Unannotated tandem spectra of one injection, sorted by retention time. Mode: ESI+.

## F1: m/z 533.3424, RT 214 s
87.043 ... 112
89.058 ... 655
103.036 ... 230
133.084 ... 999
155.096 ... 159
166.087 ... 149
177.111 ... 331
188.104 ... 210
193.048 ... 118
199.122 ... 119
210.114 ... 126
221.136 ... 359
516.313 ... 251
524.830 ... 469
525.327 ... 397
527.309 ... 377
527.810 ... 129
533.336 ... 209

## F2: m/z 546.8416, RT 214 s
87.042 ... 109
89.059 ... 784
133.084 ... 999
144.077 ... 102
155.096 ... 128
166.088 ... 104
177.110 ... 694
188.101 ... 109
199.123 ... 226
210.114 ... 127
221.136 ... 324
232.130 ... 95
243.151 ... 160
265.163 ... 147
538.327 ... 156
538.831 ... 98
545.286 ... 320
546.840 ... 192

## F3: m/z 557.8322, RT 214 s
89.058 ... 999
133.085 ... 877
166.089 ... 187
177.111 ... 526
188.102 ... 258
210.116 ... 111
221.138 ... 302
232.126 ... 320
254.143 ... 196
298.165 ... 127
538.330 ... 138
546.843 ... 426
547.343 ... 299
549.319 ... 490
549.820 ... 397
555.356 ... 298
555.857 ... 336
557.831 ... 505

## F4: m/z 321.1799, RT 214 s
108.079 ... 418
126.088 ... 308
136.074 ... 542
150.089 ... 411
168.100 ... 894
169.104 ... 105
178.084 ... 999
196.095 ... 579
197.118 ... 110
198.110 ... 141
215.127 ... 595
233.164 ... 96
275.176 ... 203
276.180 ... 115
283.259 ... 93
303.170 ... 765
304.173 ... 272
321.177 ... 696

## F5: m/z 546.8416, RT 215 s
87.043 ... 120
89.058 ... 960
133.084 ... 999
144.073 ... 94
155.099 ... 187
166.089 ... 161
177.110 ... 697
188.103 ... 124
199.123 ... 231
210.114 ... 88
221.136 ... 394
243.151 ... 234
254.142 ... 146
265.165 ... 158
353.215 ... 102
538.332 ... 143
545.290 ... 199
546.837 ... 134

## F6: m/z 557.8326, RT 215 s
87.043 ... 110
89.059 ... 628
124.077 ... 104
133.084 ... 999
144.075 ... 103
166.088 ... 111
177.111 ... 505
210.115 ... 146
221.137 ... 251
276.151 ... 125
538.333 ... 115
546.844 ... 298
547.341 ... 239
549.321 ... 359
549.819 ... 225
555.354 ... 129
555.861 ... 108
557.833 ... 487

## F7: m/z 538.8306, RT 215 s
80.053 ... 124
87.042 ... 154
89.058 ... 928
102.066 ... 81
117.091 ... 85
124.078 ... 115
131.067 ... 121
133.084 ... 999
134.087 ... 101
155.098 ... 338
168.104 ... 78
177.111 ... 609
178.115 ... 71
199.125 ... 218
221.137 ... 376
243.151 ... 183
265.162 ... 209
283.173 ... 67

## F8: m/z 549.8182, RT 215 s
87.041 ... 73
89.058 ... 999
133.084 ... 899
134.089 ... 86
144.076 ... 108
166.089 ... 172
175.095 ... 155
177.111 ... 533
188.101 ... 127
221.136 ... 300
232.130 ... 109
243.151 ... 136
254.144 ... 83
265.163 ... 122
276.154 ... 100
298.167 ... 74
546.846 ... 98
547.344 ... 86

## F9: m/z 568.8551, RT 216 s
89.058 ... 778
117.089 ... 80
124.079 ... 97
133.084 ... 999
134.087 ... 81
144.075 ... 86
166.090 ... 95
177.110 ... 499
188.103 ... 162
199.123 ... 171
221.137 ... 345
230.151 ... 85
243.151 ... 154
254.140 ... 76
265.163 ... 156
560.342 ... 82
567.301 ... 294
568.853 ... 208

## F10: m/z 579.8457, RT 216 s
89.058 ... 787
133.084 ... 999
166.088 ... 132
177.110 ... 454
188.103 ... 162
199.124 ... 108
210.118 ... 123
221.139 ... 222
254.139 ... 169
265.164 ... 109
276.155 ... 149
568.855 ... 414
569.353 ... 483
571.337 ... 563
571.838 ... 347
577.369 ... 428
577.868 ... 288
579.846 ... 971

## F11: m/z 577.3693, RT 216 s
87.042 ... 122
89.058 ... 870
124.080 ... 119
133.084 ... 999
144.074 ... 143
177.111 ... 481
193.048 ... 108
221.137 ... 187
232.130 ... 148
254.139 ... 110
560.336 ... 112
568.857 ... 873
569.358 ... 419
569.854 ... 235
570.360 ... 120
571.333 ... 343
571.836 ... 305
577.365 ... 509

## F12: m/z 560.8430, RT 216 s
87.042 ... 120
89.058 ... 824
102.067 ... 87
103.038 ... 81
117.089 ... 91
124.080 ... 153
133.084 ... 999
155.097 ... 227
177.111 ... 600
199.124 ... 244
221.138 ... 357
232.127 ... 70
243.148 ... 180
265.164 ... 126
309.192 ... 88
549.320 ... 137
549.819 ... 78
553.826 ... 69

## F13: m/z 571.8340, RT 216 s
80.053 ... 101
87.043 ... 154
89.058 ... 836
117.088 ... 99
124.078 ... 82
133.085 ... 999
144.076 ... 86
155.098 ... 103
166.087 ... 102
177.111 ... 496
188.102 ... 120
199.127 ... 139
210.115 ... 159
221.137 ... 201
232.130 ... 113
243.152 ... 83
265.160 ... 109
568.854 ... 146

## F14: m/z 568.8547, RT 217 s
87.043 ... 136
89.058 ... 825
117.089 ... 97
133.084 ... 999
144.077 ... 108
155.097 ... 96
166.088 ... 146
177.110 ... 762
188.103 ... 168
199.125 ... 227
210.116 ... 146
221.137 ... 392
232.126 ... 104
243.151 ... 200
265.164 ... 247
560.342 ... 113
567.304 ... 230
568.856 ... 245

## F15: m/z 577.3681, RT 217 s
89.058 ... 878
124.077 ... 109
133.084 ... 999
144.075 ... 191
177.110 ... 356
188.102 ... 102
221.137 ... 187
232.128 ... 118
254.146 ... 117
560.348 ... 109
560.844 ... 105
568.858 ... 539
569.355 ... 366
569.861 ... 174
571.335 ... 340
571.830 ... 254
575.313 ... 109
577.369 ... 421

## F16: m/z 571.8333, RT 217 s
87.043 ... 79
89.058 ... 894
131.069 ... 85
133.084 ... 999
134.088 ... 87
144.077 ... 96
155.098 ... 98
177.110 ... 582
188.100 ... 76
210.114 ... 97
221.138 ... 361
232.131 ... 107
243.151 ... 152
265.165 ... 104
276.152 ... 91
353.221 ... 97
560.347 ... 82
568.854 ... 106

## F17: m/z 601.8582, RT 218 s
87.042 ... 122
89.058 ... 588
133.085 ... 750
144.074 ... 145
166.085 ... 118
177.110 ... 398
188.101 ... 119
221.135 ... 180
265.165 ... 106
590.866 ... 445
591.369 ... 496
591.869 ... 125
593.347 ... 559
593.847 ... 238
594.347 ... 109
599.380 ... 485
599.882 ... 307
601.859 ... 999

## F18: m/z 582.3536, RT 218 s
87.042 ... 106
89.058 ... 876
102.066 ... 87
117.089 ... 110
131.069 ... 114
133.084 ... 999
134.089 ... 91
144.073 ... 124
155.099 ... 209
177.110 ... 769
199.125 ... 223
221.136 ... 339
243.152 ... 208
265.164 ... 180
571.336 ... 218
571.836 ... 115
579.848 ... 324
580.346 ... 303

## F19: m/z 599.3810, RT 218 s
89.058 ... 999
133.084 ... 819
144.078 ... 118
146.094 ... 83
177.111 ... 392
188.102 ... 85
210.115 ... 135
221.135 ... 240
232.127 ... 79
243.147 ... 139
254.140 ... 109
590.868 ... 534
591.367 ... 350
591.865 ... 165
593.344 ... 477
593.854 ... 153
594.352 ... 95
599.382 ... 619

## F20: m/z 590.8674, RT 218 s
89.058 ... 709
131.068 ... 92
133.084 ... 999
166.089 ... 84
177.110 ... 635
188.102 ... 148
199.123 ... 134
210.114 ... 147
221.136 ... 297
230.149 ... 90
232.128 ... 91
243.149 ... 155
254.142 ... 100
265.163 ... 152
295.690 ... 82
582.359 ... 97
589.311 ... 304
590.866 ... 272

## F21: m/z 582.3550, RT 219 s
80.054 ... 74
87.042 ... 128
89.058 ... 707
102.066 ... 88
117.089 ... 90
124.079 ... 96
131.070 ... 75
133.084 ... 999
155.097 ... 161
177.109 ... 461
199.123 ... 283
221.137 ... 425
243.149 ... 126
265.162 ... 105
571.328 ... 86
575.843 ... 73
579.840 ... 94
580.344 ... 105

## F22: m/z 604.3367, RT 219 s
87.042 ... 76
89.058 ... 463
133.084 ... 660
144.076 ... 185
166.088 ... 91
177.110 ... 375
221.138 ... 284
232.127 ... 154
254.141 ... 109
265.166 ... 83
276.154 ... 79
593.348 ... 273
593.849 ... 223
594.345 ... 71
601.325 ... 88
601.857 ... 584
602.363 ... 409
604.336 ... 999

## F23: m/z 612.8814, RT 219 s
89.058 ... 999
102.066 ... 114
117.088 ... 91
131.069 ... 87
133.084 ... 937
166.089 ... 153
177.110 ... 613
210.114 ... 147
221.137 ... 288
232.126 ... 108
243.148 ... 123
265.163 ... 187
276.154 ... 95
295.689 ... 87
468.247 ... 105
593.334 ... 89
611.334 ... 481
612.880 ... 300

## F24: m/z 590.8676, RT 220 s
89.058 ... 999
102.066 ... 75
103.037 ... 115
124.079 ... 99
131.069 ... 108
133.084 ... 843
166.089 ... 104
177.111 ... 532
199.126 ... 76
221.138 ... 154
232.136 ... 106
243.154 ... 227
265.163 ... 173
276.152 ... 100
397.249 ... 92
582.856 ... 85
589.325 ... 167
590.872 ... 184

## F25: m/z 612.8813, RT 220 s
87.042 ... 92
89.058 ... 893
133.084 ... 999
155.098 ... 105
177.111 ... 653
188.101 ... 130
199.123 ... 190
210.116 ... 88
221.140 ... 200
243.149 ... 123
265.164 ... 197
295.689 ... 96
309.190 ... 88
353.218 ... 115
468.247 ... 92
604.370 ... 139
611.334 ... 470
612.882 ... 338

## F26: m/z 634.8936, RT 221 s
87.043 ... 153
89.058 ... 646
102.066 ... 112
124.079 ... 124
133.084 ... 999
134.087 ... 90
144.078 ... 125
175.096 ... 140
177.111 ... 511
199.132 ... 124
210.115 ... 101
221.136 ... 211
222.141 ... 83
265.162 ... 105
276.156 ... 100
295.686 ... 133
633.339 ... 170
634.892 ... 402

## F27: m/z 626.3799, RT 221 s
87.043 ... 132
89.058 ... 516
133.085 ... 579
144.073 ... 82
155.097 ... 82
177.110 ... 463
199.124 ... 152
221.137 ... 198
243.149 ... 133
265.163 ... 166
541.009 ... 89
615.360 ... 149
615.861 ... 114
623.030 ... 999
623.871 ... 342
624.036 ... 189
624.371 ... 317
624.873 ... 86

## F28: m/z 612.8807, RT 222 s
89.058 ... 680
90.063 ... 74
103.038 ... 110
117.092 ... 77
133.084 ... 999
166.083 ... 69
177.111 ... 440
188.102 ... 105
199.128 ... 156
221.135 ... 205
232.128 ... 79
243.151 ... 107
265.162 ... 113
295.690 ... 68
468.249 ... 69
593.333 ... 84
611.333 ... 261
612.876 ... 140

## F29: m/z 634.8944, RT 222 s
87.043 ... 136
89.058 ... 829
103.039 ... 80
124.079 ... 102
133.085 ... 999
177.110 ... 566
199.124 ... 136
210.119 ... 77
221.138 ... 276
243.150 ... 149
254.145 ... 108
265.167 ... 173
309.188 ... 91
317.701 ... 77
353.216 ... 102
626.387 ... 105
633.339 ... 260
634.901 ... 420

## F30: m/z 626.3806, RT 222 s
87.042 ... 98
89.059 ... 402
102.066 ... 95
117.090 ... 60
124.079 ... 59
133.084 ... 482
155.099 ... 67
177.111 ... 379
199.125 ... 120
221.137 ... 222
243.148 ... 89
265.162 ... 127
309.194 ... 66
541.007 ... 63
623.033 ... 999
623.869 ... 60
624.035 ... 274
624.362 ... 84

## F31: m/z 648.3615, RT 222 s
87.042 ... 83
89.058 ... 530
133.084 ... 610
144.077 ... 152
155.096 ... 124
177.110 ... 383
188.101 ... 78
210.113 ... 90
221.136 ... 165
232.129 ... 87
265.166 ... 80
276.155 ... 82
637.370 ... 253
637.878 ... 225
645.353 ... 105
645.884 ... 751
646.385 ... 475
648.363 ... 999

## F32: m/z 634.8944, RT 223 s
80.054 ... 132
87.041 ... 198
89.059 ... 999
102.068 ... 130
103.037 ... 104
117.089 ... 139
133.085 ... 982
177.109 ... 635
188.102 ... 161
201.110 ... 165
221.134 ... 145
243.151 ... 150
245.137 ... 130
295.683 ... 131
626.382 ... 113
632.378 ... 272
633.340 ... 262
634.897 ... 312

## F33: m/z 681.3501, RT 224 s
87.043 ... 145
89.058 ... 290
133.083 ... 297
177.108 ... 244
192.101 ... 274
220.095 ... 104
359.194 ... 373
360.197 ... 111
431.176 ... 153
484.279 ... 495
485.279 ... 97
538.251 ... 159
556.267 ... 228
609.361 ... 345
610.374 ... 138
678.368 ... 134
678.922 ... 199
681.352 ... 999

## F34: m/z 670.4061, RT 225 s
87.044 ... 227
89.058 ... 531
102.066 ... 139
133.084 ... 999
166.088 ... 102
168.106 ... 110
177.110 ... 704
178.113 ... 128
199.123 ... 161
201.110 ... 82
221.138 ... 302
243.151 ... 280
244.152 ... 115
265.163 ... 291
353.218 ... 135
659.392 ... 118
667.895 ... 587
668.397 ... 424

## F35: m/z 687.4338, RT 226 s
87.045 ... 132
89.058 ... 513
113.057 ... 100
133.083 ... 747
144.073 ... 162
177.110 ... 222
221.138 ... 118
232.129 ... 96
265.163 ... 78
295.689 ... 115
375.201 ... 87
678.928 ... 320
679.416 ... 384
679.927 ... 103
681.393 ... 203
681.898 ... 123
684.342 ... 99
687.434 ... 999

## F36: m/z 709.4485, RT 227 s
80.055 ... 184
89.058 ... 643
131.068 ... 116
133.085 ... 624
144.077 ... 120
177.110 ... 319
193.053 ... 110
221.130 ... 167
237.077 ... 123
700.939 ... 508
701.442 ... 427
701.934 ... 191
703.410 ... 268
703.918 ... 145
704.431 ... 115
706.451 ... 275
707.455 ... 91
709.439 ... 999

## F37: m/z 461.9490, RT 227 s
80.053 ... 183
87.043 ... 77
89.058 ... 999
102.066 ... 225
103.036 ... 54
107.069 ... 63
124.080 ... 657
131.071 ... 70
133.084 ... 802
144.075 ... 181
146.095 ... 238
155.097 ... 329
168.109 ... 158
177.110 ... 400
199.122 ... 146
221.138 ... 105
331.173 ... 68
453.192 ... 55

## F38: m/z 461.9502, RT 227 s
80.054 ... 162
87.043 ... 75
89.059 ... 997
102.067 ... 343
111.076 ... 68
124.079 ... 638
131.068 ... 80
133.084 ... 999
144.078 ... 126
146.094 ... 340
155.097 ... 396
164.101 ... 93
177.110 ... 930
195.118 ... 60
199.127 ... 150
221.137 ... 73
222.144 ... 72
460.210 ... 50

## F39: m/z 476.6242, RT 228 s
80.054 ... 314
87.043 ... 147
89.058 ... 865
90.062 ... 113
102.067 ... 319
111.070 ... 105
124.079 ... 285
133.084 ... 999
134.086 ... 134
146.092 ... 227
155.098 ... 485
168.105 ... 156
177.111 ... 986
178.115 ... 100
188.098 ... 105
190.116 ... 163
199.123 ... 267
221.137 ... 327

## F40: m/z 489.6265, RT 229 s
80.053 ... 136
87.043 ... 116
89.058 ... 713
102.067 ... 170
124.079 ... 218
131.068 ... 110
133.084 ... 999
144.077 ... 177
146.092 ... 178
155.098 ... 283
166.087 ... 134
168.103 ... 93
177.110 ... 642
188.100 ... 171
199.124 ... 250
221.138 ... 229
243.147 ... 127
265.164 ... 121

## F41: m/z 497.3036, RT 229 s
80.054 ... 148
89.058 ... 692
102.067 ... 133
124.082 ... 182
133.083 ... 999
144.075 ... 195
146.093 ... 102
155.098 ... 135
166.088 ... 126
177.111 ... 498
188.099 ... 144
199.123 ... 276
215.127 ... 422
221.137 ... 208
243.153 ... 94
415.331 ... 111
479.283 ... 92
495.295 ... 117

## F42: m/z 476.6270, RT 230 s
80.052 ... 183
87.040 ... 245
89.059 ... 999
102.067 ... 205
107.068 ... 76
124.080 ... 322
133.084 ... 924
134.090 ... 98
146.091 ... 270
155.099 ... 520
166.086 ... 87
168.106 ... 194
177.110 ... 909
188.104 ... 120
199.123 ... 263
221.137 ... 106
237.124 ... 103
254.141 ... 82

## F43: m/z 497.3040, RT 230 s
80.053 ... 157
87.043 ... 110
89.058 ... 759
102.064 ... 132
133.085 ... 976
144.074 ... 210
146.092 ... 178
155.098 ... 280
166.089 ... 169
177.111 ... 649
188.104 ... 231
199.122 ... 204
215.126 ... 999
221.135 ... 310
254.142 ... 158
309.190 ... 125
416.347 ... 116
479.286 ... 258

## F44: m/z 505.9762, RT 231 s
80.054 ... 166
89.058 ... 881
102.067 ... 296
124.080 ... 358
131.069 ... 130
133.085 ... 999
134.088 ... 88
144.078 ... 125
146.091 ... 188
155.098 ... 362
166.088 ... 130
175.093 ... 65
177.111 ... 505
188.100 ... 72
199.123 ... 211
221.138 ... 183
243.148 ... 62
265.168 ... 104

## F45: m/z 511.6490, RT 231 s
87.042 ... 158
89.058 ... 743
102.066 ... 165
124.080 ... 238
133.084 ... 937
144.078 ... 110
146.090 ... 112
155.099 ... 170
166.088 ... 182
168.108 ... 103
177.109 ... 532
188.101 ... 150
199.125 ... 111
210.116 ... 91
215.128 ... 999
221.138 ... 278
479.287 ... 276
497.294 ... 222

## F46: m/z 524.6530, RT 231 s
80.053 ... 169
87.041 ... 106
89.058 ... 999
102.065 ... 65
124.080 ... 173
133.085 ... 720
144.073 ... 83
155.099 ... 225
166.088 ... 145
177.111 ... 468
199.126 ... 130
210.122 ... 75
221.139 ... 158
222.141 ... 78
232.132 ... 122
517.345 ... 66
518.984 ... 69
520.967 ... 75

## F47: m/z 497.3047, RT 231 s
87.043 ... 151
89.058 ... 795
102.067 ... 245
124.079 ... 196
133.084 ... 768
144.073 ... 163
155.098 ... 155
177.111 ... 754
188.104 ... 180
199.124 ... 148
215.125 ... 999
216.130 ... 116
221.138 ... 207
243.148 ... 145
303.171 ... 220
416.349 ... 224
479.282 ... 342
480.292 ... 149

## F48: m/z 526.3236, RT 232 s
80.052 ... 123
87.042 ... 190
89.058 ... 999
102.066 ... 172
124.080 ... 424
131.066 ... 120
133.084 ... 966
134.089 ... 135
144.077 ... 222
146.093 ... 142
155.096 ... 339
166.088 ... 183
177.112 ... 793
188.103 ... 150
199.125 ... 246
215.128 ... 266
221.138 ... 229
265.163 ... 174

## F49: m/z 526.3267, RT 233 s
89.058 ... 756
102.066 ... 134
103.037 ... 100
124.077 ... 154
133.085 ... 999
144.077 ... 175
146.090 ... 114
155.097 ... 375
166.089 ... 313
175.090 ... 139
177.111 ... 831
199.125 ... 199
210.117 ... 115
215.126 ... 426
221.137 ... 385
243.151 ... 148
254.139 ... 136
265.161 ... 128

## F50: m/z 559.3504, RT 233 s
89.057 ... 123
115.075 ... 39
125.097 ... 45
133.085 ... 115
197.115 ... 62
215.126 ... 999
216.131 ... 146
221.138 ... 38
259.154 ... 158
303.179 ... 87
347.205 ... 60
523.306 ... 230
524.310 ... 67
541.320 ... 285
542.327 ... 51
557.310 ... 104
557.638 ... 58
559.349 ... 313

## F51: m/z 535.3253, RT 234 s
80.054 ... 146
87.042 ... 98
89.058 ... 860
102.067 ... 130
124.079 ... 114
131.068 ... 79
133.084 ... 999
144.075 ... 75
146.093 ... 254
155.097 ... 330
166.090 ... 69
168.108 ... 68
177.109 ... 582
188.101 ... 85
199.124 ... 280
221.137 ... 164
243.146 ... 93
533.256 ... 196

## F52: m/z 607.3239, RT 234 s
89.059 ... 79
102.067 ... 23
124.074 ... 44
133.084 ... 99
177.110 ... 61
180.101 ... 198
216.128 ... 32
217.133 ... 25
232.132 ... 26
301.153 ... 63
303.169 ... 233
304.167 ... 48
315.129 ... 26
317.147 ... 73
318.156 ... 43
482.213 ... 28
604.387 ... 42
607.330 ... 999

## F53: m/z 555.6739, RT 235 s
89.059 ... 467
124.078 ... 146
133.084 ... 609
144.075 ... 85
146.088 ... 93
155.099 ... 250
166.088 ... 132
177.110 ... 388
188.100 ... 163
199.122 ... 97
215.126 ... 999
216.129 ... 80
221.135 ... 110
232.127 ... 87
243.151 ... 102
303.181 ... 184
523.309 ... 103
541.315 ... 197

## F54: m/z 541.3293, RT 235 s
87.042 ... 134
89.058 ... 858
102.064 ... 124
124.077 ... 192
133.085 ... 875
144.073 ... 141
155.099 ... 252
166.085 ... 137
175.099 ... 110
177.110 ... 424
188.103 ... 269
199.122 ... 135
215.125 ... 999
216.130 ... 201
221.140 ... 192
265.163 ... 118
347.208 ... 124
523.306 ... 181

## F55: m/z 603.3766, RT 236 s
87.042 ... 45
89.059 ... 95
133.084 ... 111
171.101 ... 30
177.111 ... 69
180.101 ... 100
197.114 ... 91
215.127 ... 999
216.131 ... 118
259.152 ... 112
303.178 ... 149
347.202 ... 35
391.228 ... 32
567.338 ... 148
568.342 ... 41
585.346 ... 234
586.340 ... 36
603.376 ... 205

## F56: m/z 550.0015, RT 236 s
80.052 ... 239
87.042 ... 364
89.059 ... 999
102.066 ... 185
117.087 ... 110
131.070 ... 97
133.085 ... 930
134.089 ... 173
155.098 ... 502
166.088 ... 125
168.106 ... 218
175.097 ... 97
177.112 ... 603
195.091 ... 111
199.123 ... 493
221.135 ... 270
276.160 ... 117
547.365 ... 249

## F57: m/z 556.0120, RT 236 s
87.043 ... 458
89.058 ... 999
102.068 ... 123
103.037 ... 142
131.067 ... 206
133.084 ... 956
144.076 ... 199
155.097 ... 277
166.085 ... 224
175.095 ... 194
177.108 ... 556
199.090 ... 123
199.125 ... 204
215.125 ... 982
219.122 ... 120
221.136 ... 416
243.144 ... 234
303.174 ... 130

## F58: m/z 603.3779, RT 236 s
89.060 ... 61
115.075 ... 50
125.095 ... 80
133.085 ... 143
177.112 ... 72
180.103 ... 99
197.118 ... 96
215.126 ... 999
216.129 ... 119
259.153 ... 139
303.176 ... 206
347.203 ... 54
567.340 ... 167
568.342 ... 51
585.346 ... 216
586.353 ... 71
601.670 ... 61
603.380 ... 278

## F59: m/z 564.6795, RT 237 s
80.053 ... 247
87.042 ... 235
89.058 ... 999
102.067 ... 126
117.090 ... 135
124.080 ... 272
131.068 ... 148
133.084 ... 910
146.094 ... 136
155.098 ... 683
166.091 ... 116
168.105 ... 128
177.110 ... 707
199.126 ... 267
221.137 ... 329
243.149 ... 196
265.163 ... 123
561.331 ... 140

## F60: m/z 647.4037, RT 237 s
87.042 ... 51
89.058 ... 77
133.084 ... 166
177.111 ... 31
197.117 ... 36
215.126 ... 999
216.129 ... 131
223.129 ... 25
241.143 ... 25
259.153 ... 177
303.181 ... 143
347.206 ... 41
391.232 ... 67
523.308 ... 34
611.369 ... 71
629.372 ... 81
630.373 ... 28
647.405 ... 211

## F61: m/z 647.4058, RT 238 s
89.059 ... 119
133.084 ... 108
177.109 ... 68
197.114 ... 50
215.126 ... 999
216.128 ... 91
241.135 ... 30
259.152 ... 200
303.179 ... 116
347.206 ... 71
348.215 ... 32
391.229 ... 45
435.264 ... 25
611.373 ... 116
612.359 ... 48
629.377 ... 152
631.382 ... 28
647.404 ... 270

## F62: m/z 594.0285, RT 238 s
87.041 ... 150
89.058 ... 650
103.037 ... 116
124.082 ... 290
133.084 ... 900
144.075 ... 123
146.091 ... 136
155.100 ... 238
166.088 ... 196
177.110 ... 999
199.121 ... 218
221.137 ... 375
243.142 ... 162
265.162 ... 190
345.175 ... 180
466.233 ... 119
470.260 ... 173
591.307 ... 157

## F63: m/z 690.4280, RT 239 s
80.054 ... 46
87.043 ... 49
89.060 ... 57
97.102 ... 39
131.066 ... 54
133.085 ... 180
215.126 ... 999
216.127 ... 135
219.119 ... 30
259.154 ... 141
303.178 ... 146
347.211 ... 92
391.227 ... 65
461.271 ... 31
655.389 ... 67
656.393 ... 40
673.392 ... 143
690.432 ... 779

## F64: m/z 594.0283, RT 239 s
89.057 ... 655
102.065 ... 194
113.059 ... 178
124.081 ... 341
133.084 ... 999
155.100 ... 369
177.108 ... 688
188.100 ... 191
190.120 ... 402
199.122 ... 411
221.139 ... 472
232.128 ... 164
243.151 ... 314
265.162 ... 230
345.175 ... 203
466.238 ... 200
470.266 ... 280
591.330 ... 325

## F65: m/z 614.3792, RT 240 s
89.059 ... 482
103.034 ... 182
111.073 ... 103
133.084 ... 999
141.939 ... 113
155.098 ... 205
175.096 ... 124
177.110 ... 454
180.102 ... 388
221.140 ... 258
245.128 ... 107
264.101 ... 134
303.162 ... 113
305.185 ... 201
319.162 ... 205
349.194 ... 111
611.334 ... 117
612.337 ... 132

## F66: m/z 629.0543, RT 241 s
89.058 ... 879
124.080 ... 285
131.067 ... 200
133.084 ... 999
155.097 ... 268
166.087 ... 279
177.111 ... 463
199.121 ... 148
215.128 ... 375
221.141 ... 257
243.147 ... 172
259.154 ... 211
265.167 ... 298
295.689 ... 142
347.204 ... 148
500.228 ... 140
547.342 ... 172
611.372 ... 175

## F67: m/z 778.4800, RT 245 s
89.060 ... 164
124.074 ... 63
133.081 ... 115
189.110 ... 59
215.126 ... 951
216.131 ... 147
241.134 ... 55
259.155 ... 219
285.185 ... 64
286.139 ... 90
296.128 ... 62
303.174 ... 168
345.176 ... 56
347.202 ... 99
470.267 ... 55
661.423 ... 55
761.456 ... 109
778.484 ... 999

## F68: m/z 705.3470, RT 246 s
133.084 ... 110
177.105 ... 95
180.097 ... 117
185.113 ... 141
216.095 ... 132
303.170 ... 350
304.168 ... 138
315.171 ... 268
325.151 ... 268
341.183 ... 999
342.184 ... 471
351.169 ... 99
413.169 ... 705
492.255 ... 102
617.334 ... 125
618.340 ... 108
643.342 ... 415
644.350 ... 123

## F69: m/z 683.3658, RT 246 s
178.084 ... 137
194.116 ... 400
204.100 ... 270
220.096 ... 179
222.110 ... 99
266.100 ... 925
267.105 ... 154
293.184 ... 309
294.187 ... 81
303.168 ... 635
319.201 ... 259
320.204 ... 68
329.184 ... 162
345.183 ... 103
391.185 ... 999
392.189 ... 217
595.350 ... 83
683.362 ... 355

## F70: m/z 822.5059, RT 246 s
89.059 ... 190
125.094 ... 72
133.085 ... 174
177.113 ... 84
197.116 ... 115
215.126 ... 930
216.133 ... 139
217.111 ... 59
241.139 ... 58
259.162 ... 113
260.158 ... 87
303.176 ... 179
347.208 ... 148
385.198 ... 53
391.219 ... 57
741.396 ... 54
803.445 ... 62
822.511 ... 999

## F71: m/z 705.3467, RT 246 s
202.088 ... 62
216.099 ... 95
259.178 ... 55
280.117 ... 55
303.176 ... 92
304.175 ... 55
307.175 ... 57
315.168 ... 150
325.147 ... 254
341.181 ... 999
342.189 ... 157
352.152 ... 57
413.154 ... 112
430.235 ... 76
607.243 ... 58
618.327 ... 58
643.340 ... 274
644.364 ... 133

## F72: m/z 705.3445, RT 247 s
89.056 ... 231
133.083 ... 284
166.082 ... 165
216.097 ... 200
243.151 ... 175
281.155 ... 134
303.170 ... 334
304.173 ... 406
315.170 ... 912
316.158 ... 212
325.151 ... 437
341.183 ... 999
351.163 ... 287
413.168 ... 428
617.316 ... 169
643.352 ... 902
644.344 ... 247
703.313 ... 209

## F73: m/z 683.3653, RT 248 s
126.090 ... 63
176.106 ... 87
178.084 ... 93
194.116 ... 285
204.100 ... 172
220.095 ... 223
266.101 ... 795
267.103 ... 141
293.184 ... 336
303.169 ... 572
304.172 ... 109
319.199 ... 232
329.184 ... 188
391.185 ... 999
392.188 ... 249
393.201 ... 66
595.347 ... 64
683.368 ... 293

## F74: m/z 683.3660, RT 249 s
176.105 ... 62
178.084 ... 56
194.116 ... 248
204.100 ... 143
220.095 ... 161
266.101 ... 789
267.104 ... 107
293.183 ... 222
303.168 ... 339
304.171 ... 80
319.200 ... 208
329.185 ... 112
345.179 ... 49
373.174 ... 52
391.185 ... 999
392.189 ... 227
393.199 ... 83
683.365 ... 269

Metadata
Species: Homo sapiens
Acquired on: maXis impact HD
Sample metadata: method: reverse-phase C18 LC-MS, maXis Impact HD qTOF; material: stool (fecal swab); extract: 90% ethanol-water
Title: American Gut Phase 1 - Metabolomics
